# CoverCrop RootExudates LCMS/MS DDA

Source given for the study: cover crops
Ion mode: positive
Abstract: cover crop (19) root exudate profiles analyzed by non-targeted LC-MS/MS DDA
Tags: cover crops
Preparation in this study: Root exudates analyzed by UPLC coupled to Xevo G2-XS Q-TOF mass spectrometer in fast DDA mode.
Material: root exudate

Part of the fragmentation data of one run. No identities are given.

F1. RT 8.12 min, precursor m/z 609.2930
strong (>30%): 184.1291 221.1107 229.0535 256.2131 346.7426 397.2677 501.2746 507.2822 587.3218 601.8271
medium (5-30%): 184.0917 402.9813 479.0179 566.3315

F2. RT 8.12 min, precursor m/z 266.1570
strong (>30%): 79.0583 105.0740 111.0648 160.9162 177.1781 198.1315 217.1985 236.1405 236.1549 237.1501 250.1582 251.1372 251.1654 266.1596

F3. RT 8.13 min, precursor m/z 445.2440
strong (>30%): 241.1295 253.1263 259.1326
medium (5-30%): 100.1149 143.1161 259.1452 260.1402 277.2069 286.1648 319.0964 320.1993 323.0941 323.1053 399.2545

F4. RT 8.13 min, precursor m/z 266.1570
strong (>30%): 98.9854 121.1038 123.1186 147.1202 149.0259 159.1139 160.1196 175.1517 208.1091 217.1964 237.1292 250.0392 251.1822 266.1537

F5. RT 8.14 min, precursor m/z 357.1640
strong (>30%): 177.1291 205.1224
medium (5-30%): 121.0974 149.0961 163.1080 163.1169 187.1099 191.1019 191.1135 233.1180 237.1520 286.1976 340.2859 340.3015

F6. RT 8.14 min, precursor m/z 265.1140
strong (>30%): 105.0705 107.0869 121.0996 122.1068 131.0867 135.0803 135.1198 136.0925 149.0949 149.1388 159.1135 177.1297 177.1407 178.1403

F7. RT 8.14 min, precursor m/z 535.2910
strong (>30%): 99.9826 107.0543 115.0754 135.0733 177.0606 184.1142 277.1531 307.1904 335.6886 352.6867 375.6694 517.2808 525.2664 527.2271

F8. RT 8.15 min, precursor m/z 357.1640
strong (>30%): 177.1284 177.1373 191.1057 205.1249 340.3000
medium (5-30%): 84.0814 121.1013 135.1244 149.0930 163.1149 178.1429 192.1152 206.1259 265.1377

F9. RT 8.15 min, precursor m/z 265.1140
strong (>30%): 101.0322 107.0853 121.1005 149.0906 149.0993 159.1155 177.1279 205.1245
medium (5-30%): 121.0655 131.0847 135.0789 161.1050 187.1184 237.1519

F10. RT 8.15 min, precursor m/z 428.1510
strong (>30%): 79.0539 112.1132 122.0391 179.0945 201.0611 311.0756 329.1011 337.2250 341.1675 354.2051 375.2238 387.2486 391.2923 410.3632

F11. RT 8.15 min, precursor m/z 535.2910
strong (>30%): 133.0857 258.2782 263.0756 384.2145 413.8201
medium (5-30%): 98.9748 174.0558 183.1166 233.1225 393.2722 435.4505 457.2126 495.0728 516.2748

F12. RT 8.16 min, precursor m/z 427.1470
strong (>30%): 111.0478 121.0305 153.0604 166.0141 215.0227 250.0670 254.8579 256.1735 282.1390 345.0795 345.1780 381.2096 385.7444 387.2265
